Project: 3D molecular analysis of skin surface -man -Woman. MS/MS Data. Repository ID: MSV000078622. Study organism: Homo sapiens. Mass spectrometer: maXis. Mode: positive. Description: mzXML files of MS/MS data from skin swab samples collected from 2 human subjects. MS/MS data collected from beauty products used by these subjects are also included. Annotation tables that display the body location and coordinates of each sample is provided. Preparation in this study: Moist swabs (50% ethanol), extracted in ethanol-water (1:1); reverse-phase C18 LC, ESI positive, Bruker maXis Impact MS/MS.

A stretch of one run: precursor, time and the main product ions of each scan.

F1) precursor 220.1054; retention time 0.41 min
STRONG (over 50%):
176.118
MEDIUM (15 to 50%):
106.949,110.071,113.053,130.966,132.041,132.100,154.929,158.066,166.117,173.015,173.136,175.053,177.120,182.016,184.100,192.047,197.046,199.026,201.122,218.105,218.170

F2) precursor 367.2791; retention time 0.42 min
STRONG (over 50%):
120.081,128.988,167.065,188.034,218.170
MEDIUM (15 to 50%):
116.989,132.927,156.073,160.129,166.087,167.088,232.158,276.113,293.024,337.006,345.003,350.041,365.101,365.130,367.283

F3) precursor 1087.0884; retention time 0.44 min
STRONG (over 50%):
922.008
MEDIUM (15 to 50%):
923.016
WEAK (up to 15%):
114.104,120.077,122.096,163.033,179.048,228.113,566.975,571.962,618.677,686.033,757.371,789.996,802.415,844.366,855.965,912.224,923.075,924.028,969.635,1043.164

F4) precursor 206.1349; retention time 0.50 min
STRONG (over 50%):
188.125,206.137
MEDIUM (15 to 50%):
120.077,125.138,130.955,156.056,160.019,161.075,164.993,170.008,170.117,171.045,186.955,189.965,202.223

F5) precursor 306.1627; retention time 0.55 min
STRONG (over 50%):
175.071,219.129,288.157
MEDIUM (15 to 50%):
99.029,102.050,110.092,123.039,129.063,132.099,135.007,145.052,147.076,160.086,176.065,221.137,224.142,248.221,249.138,258.158,268.110,270.136,306.163

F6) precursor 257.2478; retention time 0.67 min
STRONG (over 50%):
257.245
MEDIUM (15 to 50%):
136.073,136.913,145.004,188.127,197.080,213.918,239.156,240.189,241.146,242.059,242.139,255.062
WEAK (up to 15%):
243.022,247.129

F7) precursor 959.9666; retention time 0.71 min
STRONG (over 50%):
959.973
MEDIUM (15 to 50%):
115.028,129.051,139.914,177.099,295.027,325.048,417.924,458.744,616.729,638.751,659.288,722.811,725.869,741.832,742.927,751.653,772.722,776.771,803.695,826.271,828.693

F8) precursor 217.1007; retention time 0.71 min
STRONG (over 50%):
217.103
MEDIUM (15 to 50%):
113.079,119.946,124.967,168.982,176.927

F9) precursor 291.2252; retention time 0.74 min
STRONG (over 50%):
160.131
MEDIUM (15 to 50%):
94.069,159.076,273.216,285.271
WEAK (up to 15%):
91.889,125.874,133.063,140.108,161.133,162.039,210.955,222.016,226.100,274.218

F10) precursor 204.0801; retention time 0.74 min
STRONG (over 50%):
188.070
MEDIUM (15 to 50%):
77.042,94.887,114.998,117.054,118.062,142.064,146.053,160.031,162.072,167.995,170.010,171.045,186.951,187.091,187.922,188.009,202.178
WEAK (up to 15%):
173.117

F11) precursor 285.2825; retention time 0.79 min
STRONG (over 50%):
285.278
MEDIUM (15 to 50%):
125.089,135.114,154.078,160.977,187.173,195.998,215.848,247.240,267.136,269.216,283.174
WEAK (up to 15%):
191.199

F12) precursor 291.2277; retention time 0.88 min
STRONG (over 50%):
160.131
MEDIUM (15 to 50%):
95.069,142.124,159.086,199.012,260.757
WEAK (up to 15%):
146.118,162.107,230.902,273.217,274.221,289.207

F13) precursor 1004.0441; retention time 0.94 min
STRONG (over 50%):
943.996
MEDIUM (15 to 50%):
415.167,591.221,624.801,659.917,684.762,865.505,913.409,915.383,944.999
WEAK (up to 15%):
322.234,322.295,451.261,657.910,753.603,760.387,868.060,887.730,922.018,945.998,978.946

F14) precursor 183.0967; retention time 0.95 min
STRONG (over 50%):
183.093
MEDIUM (15 to 50%):
97.961,112.954,114.951,124.045,141.956,181.072
WEAK (up to 15%):
117.964

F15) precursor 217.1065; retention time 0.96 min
STRONG (over 50%):
217.104
MEDIUM (15 to 50%):
157.079,177.049,190.051,196.974,198.090,199.114,212.084

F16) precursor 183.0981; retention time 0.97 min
STRONG (over 50%):
141.956,183.097
MEDIUM (15 to 50%):
97.962,98.953,114.087,117.977,122.964,129.114,134.050,137.094,139.961,140.041,146.988,155.068,159.967,165.009,181.073
WEAK (up to 15%):
116.959,133.964

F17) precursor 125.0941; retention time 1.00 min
STRONG (over 50%):
99.087,106.029,107.083,110.952,123.050

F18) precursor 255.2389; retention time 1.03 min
STRONG (over 50%):
80.903,92.887,133.093,193.041,207.031,237.219,239.154,253.175
MEDIUM (15 to 50%):
206.021,216.995,219.211
WEAK (up to 15%):
189.220

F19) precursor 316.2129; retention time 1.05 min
STRONG (over 50%):
159.066,211.123,226.960,243.212,253.029,255.244,257.241,279.057,311.146
MEDIUM (15 to 50%):
270.749
WEAK (up to 15%):
258.804,279.087

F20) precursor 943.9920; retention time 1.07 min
STRONG (over 50%):
943.992
MEDIUM (15 to 50%):
164.922,420.214,429.897,454.755,500.696,507.052,578.008,677.459,718.346,744.936,757.836,790.856,798.688,807.926,841.050,867.608,882.921
WEAK (up to 15%):
478.796,541.380,702.877,847.555

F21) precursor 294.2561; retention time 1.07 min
STRONG (over 50%):
160.132
MEDIUM (15 to 50%):
155.931,163.089,183.928,277.112,292.054
WEAK (up to 15%):
156.153,172.788,227.158,248.109,279.230

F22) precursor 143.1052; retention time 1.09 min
STRONG (over 50%):
143.102
MEDIUM (15 to 50%):
122.966,125.090,126.094,130.966,140.947
WEAK (up to 15%):
99.953,106.937,132.016

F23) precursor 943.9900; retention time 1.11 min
STRONG (over 50%):
943.985
MEDIUM (15 to 50%):
409.139,411.784,783.325,843.586
WEAK (up to 15%):
768.320,796.828,807.735,814.201,942.213

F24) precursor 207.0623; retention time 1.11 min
STRONG (over 50%):
188.072
MEDIUM (15 to 50%):
91.988,118.057,125.986,128.981,132.999,137.934,146.053,147.058,155.023,171.058,189.064,189.957,191.100

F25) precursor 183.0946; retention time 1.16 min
STRONG (over 50%):
95.976,113.963,119.045,128.983,141.955

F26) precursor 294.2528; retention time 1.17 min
STRONG (over 50%):
160.131
MEDIUM (15 to 50%):
109.100,130.998,132.103,142.116,161.132,198.872,219.173,274.215,283.747
WEAK (up to 15%):
136.073,147.041,162.845,186.979,199.144,206.193,207.040,237.116,240.161,277.116

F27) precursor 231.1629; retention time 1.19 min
STRONG (over 50%):
229.118
MEDIUM (15 to 50%):
108.992,115.954,118.092,122.962,124.958,128.945,156.959,170.005,176.980,183.107,206.036,211.117,229.054,229.149,231.163
WEAK (up to 15%):
161.958

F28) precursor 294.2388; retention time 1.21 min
STRONG (over 50%):
160.131
MEDIUM (15 to 50%):
75.887,137.906,160.069,161.132,162.143,177.089,213.004,217.846,229.850,235.087,237.133,247.113,248.105,251.102,294.238
WEAK (up to 15%):
102.087,178.923,179.080

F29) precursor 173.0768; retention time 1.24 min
STRONG (over 50%):
131.999,153.055,173.077
MEDIUM (15 to 50%):
100.988,106.990,111.055,128.031,141.096,153.121,154.966,156.068
WEAK (up to 15%):
134.853,148.971

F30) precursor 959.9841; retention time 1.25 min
STRONG (over 50%):
231.107,238.004,275.079,301.219,449.820,538.882,545.848,733.897,781.532,915.581,959.980
MEDIUM (15 to 50%):
569.851,666.980,898.989
WEAK (up to 15%):
783.285

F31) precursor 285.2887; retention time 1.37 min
STRONG (over 50%):
165.157,177.160,193.053,199.088,242.024,243.233,244.228,247.053,247.241,270.189,279.293,283.271
MEDIUM (15 to 50%):
143.101,195.174,225.218

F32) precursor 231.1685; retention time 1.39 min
STRONG (over 50%):
118.101,213.024,217.958,231.168
MEDIUM (15 to 50%):
103.072,105.066,116.072,141.953,147.940,151.040,153.087,158.986,173.034,189.949,198.138,199.144,211.036,220.752,222.076,229.094,229.142,229.187

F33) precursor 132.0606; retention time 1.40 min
STRONG (over 50%):
98.091,113.936,130.159,132.060

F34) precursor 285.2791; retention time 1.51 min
STRONG (over 50%):
283.148,285.275
MEDIUM (15 to 50%):
85.943,111.975,113.056,181.024,215.193,225.225,238.136,247.235,248.256,251.127,256.176,265.250,266.262,283.051,283.177,283.268,283.352

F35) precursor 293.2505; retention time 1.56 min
STRONG (over 50%):
160.133
MEDIUM (15 to 50%):
92.101,100.076,124.114,139.040,140.100,142.053,142.117,215.237,225.033,235.102,251.017,257.142,291.072,291.187,291.229
WEAK (up to 15%):
161.131,247.103,255.227,273.214,274.221,276.156

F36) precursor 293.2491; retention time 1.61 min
STRONG (over 50%):
160.131,273.218
MEDIUM (15 to 50%):
102.087,129.069,140.105,142.117,159.118,161.133,170.171,190.012,209.095,228.101,231.165,233.072,253.872
WEAK (up to 15%):
161.910,272.162

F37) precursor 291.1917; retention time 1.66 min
STRONG (over 50%):
160.130
MEDIUM (15 to 50%):
132.080,142.117,169.008,182.229,186.922,197.894,235.136,244.993,251.036,273.212,274.208,275.227,289.122,289.214,291.190

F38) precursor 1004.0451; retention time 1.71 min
STRONG (over 50%):
943.998
MEDIUM (15 to 50%):
273.181,498.965
WEAK (up to 15%):
139.045,452.983,470.446,500.380,553.903,649.844,748.133,821.799,945.004,945.154,945.343,945.851,945.980

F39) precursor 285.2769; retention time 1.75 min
STRONG (over 50%):
285.278
MEDIUM (15 to 50%):
97.098,128.988,135.005,135.121,153.131,176.020,201.183,223.243,225.105,225.213,225.246,227.200,243.227,244.984,247.235,251.159,256.058,261.250,266.256,283.114,283.254

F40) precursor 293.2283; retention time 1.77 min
STRONG (over 50%):
160.131
MEDIUM (15 to 50%):
107.902,120.075,122.100,140.105,142.121,161.133,176.999,211.172,221.048,232.091,253.111,274.221,276.106,291.092
WEAK (up to 15%):
273.204

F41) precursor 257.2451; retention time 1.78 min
STRONG (over 50%):
257.245
MEDIUM (15 to 50%):
146.998,165.070,179.840,193.828,197.083,237.225,238.130,239.146
WEAK (up to 15%):
177.950

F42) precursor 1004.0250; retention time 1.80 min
STRONG (over 50%):
129.051,151.062,580.139,844.366,943.981,944.988
MEDIUM (15 to 50%):
469.023,476.934,661.554,687.050,764.865,795.126,807.322,857.736,862.522,879.389,898.482,942.017,944.260,945.067,966.345,985.064

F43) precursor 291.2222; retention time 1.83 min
STRONG (over 50%):
157.059,160.131,177.009,218.997
MEDIUM (15 to 50%):
123.039,140.919,142.122,144.098,153.834,162.090,273.221,274.795,289.224
WEAK (up to 15%):
98.089

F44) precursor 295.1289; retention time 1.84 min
STRONG (over 50%):
160.131,293.242
MEDIUM (15 to 50%):
161.133,166.081,257.246,276.901
WEAK (up to 15%):
103.050,120.079,132.064,135.114,159.111,161.106,164.080,177.002,194.991,210.961,232.102,239.117,254.009,280.132,280.196,293.327

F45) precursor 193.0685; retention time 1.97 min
STRONG (over 50%):
149.962
MEDIUM (15 to 50%):
133.084,144.956,144.983,146.966,168.982,174.151,175.000,191.026,191.144
WEAK (up to 15%):
186.814,191.122,191.243

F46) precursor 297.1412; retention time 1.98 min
STRONG (over 50%):
297.140
MEDIUM (15 to 50%):
110.065,152.032,164.980,169.057,185.120,191.987,195.115,202.993,216.067,233.224,239.234,251.234,252.074,257.249,271.972,272.865,279.130,282.174,295.112
WEAK (up to 15%):
120.081,280.859

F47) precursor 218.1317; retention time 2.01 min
STRONG (over 50%):
121.100,129.968,149.985,179.000,181.019,183.099,201.005,203.124
MEDIUM (15 to 50%):
96.996

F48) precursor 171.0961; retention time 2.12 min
STRONG (over 50%):
171.096
MEDIUM (15 to 50%):
136.085,139.049,146.995,169.046
WEAK (up to 15%):
92.863,109.098,110.975,112.982,126.048,129.010,133.056,149.041,153.094,153.947,169.080

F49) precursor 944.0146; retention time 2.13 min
STRONG (over 50%):
235.088,271.188,384.087,454.077,600.933,631.790,656.155,671.898,711.196,719.926,768.469,809.087,834.065,855.366,860.852,878.064,878.151,900.070,900.178,925.907,941.303,942.366

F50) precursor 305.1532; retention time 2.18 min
STRONG (over 50%):
137.056
MEDIUM (15 to 50%):
122.034,123.038,134.038,144.102,158.993,163.010,219.011,232.028,248.052,276.093,305.153
WEAK (up to 15%):
94.042,104.002,123.110,152.062,154.068,181.062,185.082,199.976,241.075,273.108

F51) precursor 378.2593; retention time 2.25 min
STRONG (over 50%):
318.230,378.259
MEDIUM (15 to 50%):
199.136,200.143,214.940,222.904,247.126,249.103,250.081,254.189,255.174,263.144,289.086,290.054,290.095,295.191,300.853,312.974,319.080,360.181,363.300,376.172

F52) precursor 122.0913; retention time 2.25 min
STRONG (over 50%):
102.035,107.071,120.079,120.101

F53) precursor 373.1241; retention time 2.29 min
STRONG (over 50%):
200.188,373.124
MEDIUM (15 to 50%):
151.047,153.166,189.111,208.123,253.168,263.086,270.082,282.167,296.996,311.206,357.209,371.207
WEAK (up to 15%):
353.108

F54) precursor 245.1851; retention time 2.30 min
STRONG (over 50%):
122.059,132.098,197.126,202.144,211.126
MEDIUM (15 to 50%):
110.971,128.956,153.089,169.078,186.072,186.914,187.094,201.997,217.133,242.988,243.094,243.134,243.230,245.183

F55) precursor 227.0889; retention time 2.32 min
STRONG (over 50%):
120.086,174.130,183.998,189.135,207.060,212.064,225.110
MEDIUM (15 to 50%):
91.055,107.042,141.070,155.041,167.034,178.062,181.105,182.960,185.982,186.955,192.108
WEAK (up to 15%):
184.047

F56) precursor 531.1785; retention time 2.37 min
STRONG (over 50%):
529.191
MEDIUM (15 to 50%):
140.081,214.053,214.925,317.064,325.001,333.185,390.117,400.264,411.917,424.997,427.112,441.080,468.183,471.837,477.086,488.209,494.194,528.186,529.243,529.614
WEAK (up to 15%):
313.178

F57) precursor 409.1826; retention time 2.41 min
STRONG (over 50%):
409.182
MEDIUM (15 to 50%):
162.067,183.065,207.100,260.986,309.166,322.016,399.468,400.658,407.265
WEAK (up to 15%):
138.037,215.062,272.080,281.913,304.085,314.147,315.111,321.213,323.231,393.263,407.310,407.671

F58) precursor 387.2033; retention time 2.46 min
STRONG (over 50%):
207.135
MEDIUM (15 to 50%):
95.087,110.063,149.091,165.083,169.085,189.119,208.138,223.136,225.150,226.154,267.045,283.024,299.095,323.024,324.947,325.285,341.089,344.201,348.163,385.145,385.297

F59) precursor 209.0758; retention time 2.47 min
STRONG (over 50%):
209.078
MEDIUM (15 to 50%):
193.155
WEAK (up to 15%):
109.887,121.095,125.986,127.069,148.010,149.090,150.095,163.064,167.060,168.987,174.992,188.908,189.121,190.020,190.103,190.976,191.004,193.097,193.122,207.089

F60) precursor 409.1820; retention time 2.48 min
STRONG (over 50%):
409.183
MEDIUM (15 to 50%):
246.013
WEAK (up to 15%):
99.035,142.965,167.191,225.165,250.065,263.128,267.117,278.177,290.817,308.889,321.081,338.250,341.239,345.125,346.187,367.923,389.346,405.741,407.177,407.217

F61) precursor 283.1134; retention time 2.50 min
STRONG (over 50%):
283.113
MEDIUM (15 to 50%):
95.079,135.121,159.113,181.153,183.089,197.088,200.932,201.106,225.993,230.061,230.086,238.148,246.135,247.138,247.244,248.127,253.894,259.028,265.146,275.069,281.137

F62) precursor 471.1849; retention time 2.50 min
STRONG (over 50%):
471.179
MEDIUM (15 to 50%):
149.058,189.100,191.031,207.031,285.160,289.146,300.052,342.096,350.048,384.445,400.184,456.237,468.247,469.272
WEAK (up to 15%):
104.105,116.070,127.080,181.094,234.081,323.109,383.120

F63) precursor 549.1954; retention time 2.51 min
STRONG (over 50%):
91.931,129.098,145.050,189.048,191.056,205.071,217.086,286.981,304.113,339.000,372.103,409.179,422.178,446.765,457.041,477.751,526.992
MEDIUM (15 to 50%):
342.928,434.381,508.990
WEAK (up to 15%):
92.038,433.415
